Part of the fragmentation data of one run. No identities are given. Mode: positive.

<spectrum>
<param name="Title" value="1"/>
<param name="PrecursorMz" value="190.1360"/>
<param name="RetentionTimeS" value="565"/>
<mz_values>90.9653 121.9707 131.0597 138.0923 141.9557 146.0843 147.0993 151.0007 161.1656 165.9938 172.0441 173.0112 175.0515 178.0122 180.9608 188.1365 190.1354</mz_values>
<intensity_values>57 49 43 63 75 41 35 33 63 100 37 51 65 35 39 71 55</intensity_values>
</spectrum>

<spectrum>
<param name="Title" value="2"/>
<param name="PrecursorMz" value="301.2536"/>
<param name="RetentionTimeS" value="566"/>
<mz_values>78.9604 83.0488 83.0842 95.0864 108.0735 114.1291 129.1131 149.1317 178.1257 179.1310 191.1822 208.1366 211.1200 231.0990 247.2444 248.2411 266.2595 282.2302 282.2784 283.2735 299.1879 301.2542</mz_values>
<intensity_values>4 8 11 5 6 6 6 4 4 10 4 5 6 4 14 4 4 4 97 11 7 100</intensity_values>
</spectrum>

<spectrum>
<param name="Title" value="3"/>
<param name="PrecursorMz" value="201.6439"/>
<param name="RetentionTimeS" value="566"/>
<mz_values>99.8652 114.9710 128.9498 135.9517 152.0424 153.0707 156.9822 158.0796 161.1171 166.9986 176.9719 178.0313 178.8293 179.1317 181.1353 184.0672 188.1401 190.1366 196.8109 197.1059 197.1407 199.1448</mz_values>
<intensity_values>23 22 17 27 16 18 30 22 17 16 16 23 36 91 21 20 59 100 25 19 16 18</intensity_values>
</spectrum>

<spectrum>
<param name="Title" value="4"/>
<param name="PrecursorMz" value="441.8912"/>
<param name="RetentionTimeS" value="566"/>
<mz_values>90.9769 91.0527 174.0480 179.1336 190.0374 203.0226 241.1500 241.2269 301.2532 301.7593 304.2636 338.2334 340.2373 367.2375 395.2120 399.1942 403.1803 409.7433 425.0372 439.1634 439.3481 441.8908</mz_values>
<intensity_values>11 6 7 11 6 9 6 19 100 29 7 7 7 7 7 7 10 7 8 12 9 60</intensity_values>
</spectrum>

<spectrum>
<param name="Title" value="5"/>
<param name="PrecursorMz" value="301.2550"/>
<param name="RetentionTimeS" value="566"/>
<mz_values>83.0862 97.1029 142.1235 143.1210 163.0435 163.1502 165.1357 175.0374 198.1792 199.1476 213.0623 231.1817 235.9515 247.2514 258.9138 260.0993 265.2184 270.0972 279.9947 282.2811 283.2783 301.2535</mz_values>
<intensity_values>10 4 10 7 10 5 5 8 4 6 8 7 8 5 4 5 6 5 4 100 26 69</intensity_values>
</spectrum>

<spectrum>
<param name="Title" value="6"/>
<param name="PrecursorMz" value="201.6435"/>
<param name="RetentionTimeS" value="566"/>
<mz_values>85.0992 123.0656 131.9514 135.9464 137.0303 137.9612 143.9715 160.0134 170.1227 174.0033 177.9606 179.1319 188.1353 189.1295 190.1157 192.1448</mz_values>
<intensity_values>44 51 29 39 37 47 44 42 100 29 37 69 37 42 47 42</intensity_values>
</spectrum>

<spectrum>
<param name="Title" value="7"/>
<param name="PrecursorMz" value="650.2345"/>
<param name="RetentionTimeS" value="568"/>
<mz_values>135.0418 162.1024 190.1373 256.0777 284.0607 310.1075 312.1133 313.1453 337.1085 338.1031 338.2303 339.1158 340.1143 341.1276 366.2306 369.1660 526.1917 549.4347 576.9166 648.2617 648.6845 650.2418</mz_values>
<intensity_values>9 3 3 3 4 22 4 7 5 22 3 7 6 3 5 4 3 3 3 14 3 100</intensity_values>
</spectrum>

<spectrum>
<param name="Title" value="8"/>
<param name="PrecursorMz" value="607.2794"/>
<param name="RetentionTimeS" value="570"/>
<mz_values>184.1145 193.0820 250.0880 252.1851 279.0637 280.0598 284.0588 301.7587 310.1106 325.0619 325.2724 327.1733 338.1041 339.1036 340.1158 340.1991 382.7636 589.2568 590.2693 591.2809 604.4108 607.2766</mz_values>
<intensity_values>8 8 7 18 9 10 11 8 66 8 9 9 59 21 18 9 10 34 9 11 9 100</intensity_values>
</spectrum>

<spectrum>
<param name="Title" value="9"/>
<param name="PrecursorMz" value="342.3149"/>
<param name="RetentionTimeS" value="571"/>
<mz_values>81.0694 111.1194 115.0761 121.1005 126.1685 148.1107 156.1375 177.1636 179.1285 188.1351 282.2778 283.2887 284.0522 297.8427 301.2518 301.7540 302.2549 302.7507 310.2650 322.2671 326.2914 340.1043</mz_values>
<intensity_values>8 7 5 8 5 4 6 5 9 6 72 15 5 5 100 20 10 5 8 5 5 5</intensity_values>
</spectrum>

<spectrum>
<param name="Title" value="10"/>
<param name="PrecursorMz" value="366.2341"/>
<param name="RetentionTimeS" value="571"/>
<mz_values>85.0752 102.9697 133.1012 185.0603 216.0853 217.1178 236.1212 237.1161 247.0977 269.1128 279.1261 320.2263 326.8576 335.2010 336.2212 338.2336 339.2503 356.2047 356.2479 357.2574 364.3148 366.2314</mz_values>
<intensity_values>9 6 6 7 12 6 9 7 14 7 6 8 7 7 13 100 6 6 19 7 9 56</intensity_values>
</spectrum>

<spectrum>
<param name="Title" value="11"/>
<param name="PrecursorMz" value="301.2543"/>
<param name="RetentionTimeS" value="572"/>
<mz_values>97.0518 122.0328 125.0900 128.1125 138.0219 149.1354 151.1157 152.0445 154.1347 173.1081 174.0434 179.1334 199.1480 216.0823 234.2703 256.1120 266.2545 282.2799 283.1899 283.2790 298.1036 301.2526</mz_values>
<intensity_values>7 6 6 9 9 6 6 6 8 9 7 9 8 8 11 6 6 97 7 12 7 100</intensity_values>
</spectrum>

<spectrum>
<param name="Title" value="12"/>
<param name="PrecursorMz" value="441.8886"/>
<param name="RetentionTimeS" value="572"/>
<mz_values>169.0891 179.1286 181.1259 188.1150 206.0921 242.1980 254.0525 297.1555 300.6921 301.2554 301.7566 302.2552 303.1346 303.7501 310.2573 345.1743 377.2083 400.1284 424.2094 431.3254 440.3745 441.8912</mz_values>
<intensity_values>4 17 4 4 4 4 4 8 4 100 18 7 6 5 4 4 5 6 4 4 4 78</intensity_values>
</spectrum>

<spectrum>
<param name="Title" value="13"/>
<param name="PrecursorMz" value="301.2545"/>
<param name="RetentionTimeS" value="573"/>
<mz_values>79.0493 83.0861 85.1058 91.0509 111.1197 123.1185 125.9539 136.0182 156.1378 157.1393 163.1428 178.7991 183.2067 211.0276 227.2205 230.1017 265.0713 266.2528 282.2795 283.2858 291.1653 301.2518</mz_values>
<intensity_values>6 9 4 3 4 8 4 3 8 4 4 4 6 4 3 5 4 4 93 33 6 100</intensity_values>
</spectrum>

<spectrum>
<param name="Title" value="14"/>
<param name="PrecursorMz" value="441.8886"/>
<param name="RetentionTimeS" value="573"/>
<mz_values>133.0999 156.1043 161.1333 177.1563 179.1305 187.1113 188.0316 188.1306 190.1345 198.0755 218.0190 247.2505 250.1136 300.2064 301.1825 301.2522 301.7562 302.2570 320.2000 338.2103 424.2175 441.8883</mz_values>
<intensity_values>4 5 5 7 7 4 8 4 5 5 5 5 5 5 5 100 23 8 4 4 4 78</intensity_values>
</spectrum>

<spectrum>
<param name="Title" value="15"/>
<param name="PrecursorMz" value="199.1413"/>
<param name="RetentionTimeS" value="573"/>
<mz_values>97.1026 100.0766 109.1003 117.9585 128.9512 135.9466 139.1482 157.1008 163.1537 169.9774 176.0083 176.9692 181.1600 182.9634 190.1290</mz_values>
<intensity_values>72 72 75 75 75 81 56 91 87 34 56 100 75 62 100</intensity_values>
</spectrum>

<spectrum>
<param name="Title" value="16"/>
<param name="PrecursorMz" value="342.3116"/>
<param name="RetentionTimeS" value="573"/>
<mz_values>100.0730 114.0952 121.1021 139.1145 163.0683 177.0058 179.1286 210.0407 265.2559 282.2798 283.2792 284.2921 301.1532 301.2543 301.7557 302.2583 310.2530 319.7633 321.7647 340.1213 340.1694 340.2058</mz_values>
<intensity_values>5 5 4 4 4 4 4 5 10 70 13 4 4 100 45 9 7 4 8 6 4 5</intensity_values>
</spectrum>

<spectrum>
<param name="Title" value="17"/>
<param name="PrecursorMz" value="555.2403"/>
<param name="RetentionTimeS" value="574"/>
<mz_values>189.0527 191.0345 203.0340 227.0733 229.0504 242.0585 243.1034 244.1062 245.0392 245.0812 246.0853 253.0870 257.0824 258.0806 313.1430 314.1480 431.1191 487.1732 488.1754 489.1757 499.1696 555.2459</mz_values>
<intensity_values>5 7 6 4 4 5 7 4 4 100 14 8 22 3 33 10 15 85 27 4 16 14</intensity_values>
</spectrum>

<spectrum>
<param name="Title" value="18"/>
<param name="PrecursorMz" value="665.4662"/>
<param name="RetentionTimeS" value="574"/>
<mz_values>184.0209 272.0720 282.2772 304.2615 305.2608 338.1990 339.2111 353.2123 354.2065 381.2018 382.2061 383.1931 383.2205 384.1421 384.1947 385.1980 386.1999 402.2068 403.2084 425.2248 663.2642</mz_values>
<intensity_values>5 5 4 34 5 10 4 5 5 3 6 3 4 2 100 20 5 5 3 5 2</intensity_values>
</spectrum>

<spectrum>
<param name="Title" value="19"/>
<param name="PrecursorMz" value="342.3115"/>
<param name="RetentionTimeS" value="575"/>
<mz_values>98.9896 114.0899 133.9858 135.1194 156.1406 177.1695 188.1322 201.0014 232.0694 247.2363 256.1432 263.2481 265.2512 282.2791 283.2783 301.2085 301.2537 301.7519 310.2653 322.2692 333.1929 340.2191</mz_values>
<intensity_values>6 6 8 7 6 9 6 7 6 8 8 7 8 67 25 13 100 20 10 6 7 11</intensity_values>
</spectrum>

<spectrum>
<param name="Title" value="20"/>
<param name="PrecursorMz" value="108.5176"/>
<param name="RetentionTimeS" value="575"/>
<mz_values>88.0060 95.0131 96.0107 97.0096 98.0138</mz_values>
<intensity_values>33 39 99 33 100</intensity_values>
</spectrum>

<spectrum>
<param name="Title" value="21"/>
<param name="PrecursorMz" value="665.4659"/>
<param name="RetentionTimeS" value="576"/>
<mz_values>172.0052 184.0222 209.0897 220.9314 296.1472 304.2631 305.2664 338.1719 338.2061 346.1849 354.2083 377.2390 382.2017 383.1902 384.1965 384.2472 385.1985 386.1917 402.1894 496.1040 621.6240 663.2500</mz_values>
<intensity_values>6 5 4 4 4 32 15 6 7 4 6 4 7 8 100 7 19 4 5 4 4 5</intensity_values>
</spectrum>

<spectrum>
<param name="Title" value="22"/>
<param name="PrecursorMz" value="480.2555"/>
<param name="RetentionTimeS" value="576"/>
<mz_values>124.8636 168.0763 180.0769 181.0883 184.1105 196.0935 196.1130 197.0503 197.1182 199.0488 209.1249 213.0551 236.1453 252.1754 253.1823 287.0557 368.1318 412.1873 419.8974 424.1907 425.1899 480.2552</mz_values>
<intensity_values>11 12 28 13 15 14 46 10 10 14 20 22 10 100 22 11 15 10 11 65 27 61</intensity_values>
</spectrum>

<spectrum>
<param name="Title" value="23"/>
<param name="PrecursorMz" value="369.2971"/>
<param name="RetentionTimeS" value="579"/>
<mz_values>97.1035 159.9668 162.1341 174.9004 216.1186 222.9857 236.9125 241.1289 241.8752 250.1568 267.8696 298.8689 303.0157 307.1555 311.9321 323.0529 327.2368 339.2396 343.8501 347.0901 367.3329 369.3007</mz_values>
<intensity_values>14 8 8 7 7 12 8 12 9 7 7 8 10 7 11 7 10 7 8 11 10 100</intensity_values>
</spectrum>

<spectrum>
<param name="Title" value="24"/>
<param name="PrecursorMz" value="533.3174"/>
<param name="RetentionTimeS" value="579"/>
<mz_values>194.0992 205.0857 220.1141 234.1269 235.1350 236.1391 250.1604 251.1628 445.2771 533.3112</mz_values>
<intensity_values>2 3 10 11 15 3 100 15 3 6</intensity_values>
</spectrum>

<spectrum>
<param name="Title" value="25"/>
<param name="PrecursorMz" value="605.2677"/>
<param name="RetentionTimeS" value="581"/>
<mz_values>196.1110 197.1145 203.0950 250.1637 260.0564 280.0676 310.1104 323.7828 338.1023 339.1059 340.1124 348.8573 365.1431 423.2413 486.1852 503.1505 547.2256 587.2613 587.3645 588.2596 591.2489 605.2652</mz_values>
<intensity_values>8 6 6 8 5 5 42 6 98 15 9 5 7 5 5 7 14 31 6 14 5 100</intensity_values>
</spectrum>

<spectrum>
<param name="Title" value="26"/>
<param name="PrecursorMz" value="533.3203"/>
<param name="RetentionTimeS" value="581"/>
<mz_values>142.0788 161.1152 161.1307 195.1142 219.2034 220.1123 228.0508 234.1315 235.1402 244.1265 250.1169 250.1602 251.1568 262.9196 275.0634 304.2645 316.9464 428.0740 467.7416 479.7521 507.2031 517.4451</mz_values>
<intensity_values>8 5 5 5 5 11 6 6 21 6 6 100 14 8 6 8 6 6 7 5 6 6</intensity_values>
</spectrum>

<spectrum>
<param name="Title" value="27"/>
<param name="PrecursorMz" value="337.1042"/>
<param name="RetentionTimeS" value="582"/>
<mz_values>121.1010 123.1186 147.0290 158.1040 160.1244 175.0994 184.1577 190.0022 215.0622 251.1445 265.1842 270.8460 281.8334 284.0490 294.1142 307.0905 307.9685 317.2471 318.2466 335.2549 335.3573 337.1081</mz_values>
<intensity_values>13 21 14 14 16 22 11 12 11 12 11 14 14 11 12 18 16 20 17 25 12 100</intensity_values>
</spectrum>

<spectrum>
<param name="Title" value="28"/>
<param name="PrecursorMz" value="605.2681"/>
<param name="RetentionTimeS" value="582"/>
<mz_values>233.1253 234.1180 240.0632 267.0314 267.1531 270.2785 297.7008 310.1046 310.1658 324.1278 337.1025 338.0610 338.1041 339.1096 341.1176 376.1293 389.1151 415.2390 545.7424 587.2615 589.2705 605.2661</mz_values>
<intensity_values>15 13 14 12 13 16 14 34 12 24 15 12 100 28 15 17 15 14 14 21 18 76</intensity_values>
</spectrum>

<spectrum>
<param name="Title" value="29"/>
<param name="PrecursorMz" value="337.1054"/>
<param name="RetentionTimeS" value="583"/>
<mz_values>79.0565 81.0735 97.0987 123.0772 131.0915 139.1181 159.0700 173.1324 194.9283 207.1335 219.0880 226.8763 231.2043 271.2433 289.2582 289.8810 299.2443 315.1380 317.2477 335.2307 335.2552 337.1032</mz_values>
<intensity_values>9 6 9 7 15 12 6 10 7 7 8 11 7 19 19 8 7 9 43 14 28 100</intensity_values>
</spectrum>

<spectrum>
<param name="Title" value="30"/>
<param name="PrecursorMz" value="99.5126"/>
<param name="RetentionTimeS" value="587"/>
<mz_values>84.0019 87.0110 88.0042 90.9489 97.0115</mz_values>
<intensity_values>58 48 54 16 100</intensity_values>
</spectrum>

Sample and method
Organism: Citrus sinensis
Mass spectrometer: maXis 4G
Preparation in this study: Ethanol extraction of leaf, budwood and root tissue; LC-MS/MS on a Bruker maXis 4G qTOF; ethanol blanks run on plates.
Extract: ethanol
Setting: orchard grove
Health: Sick
Disease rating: 4
Strain: Ruby Red scion
Material: Roots
Genotype: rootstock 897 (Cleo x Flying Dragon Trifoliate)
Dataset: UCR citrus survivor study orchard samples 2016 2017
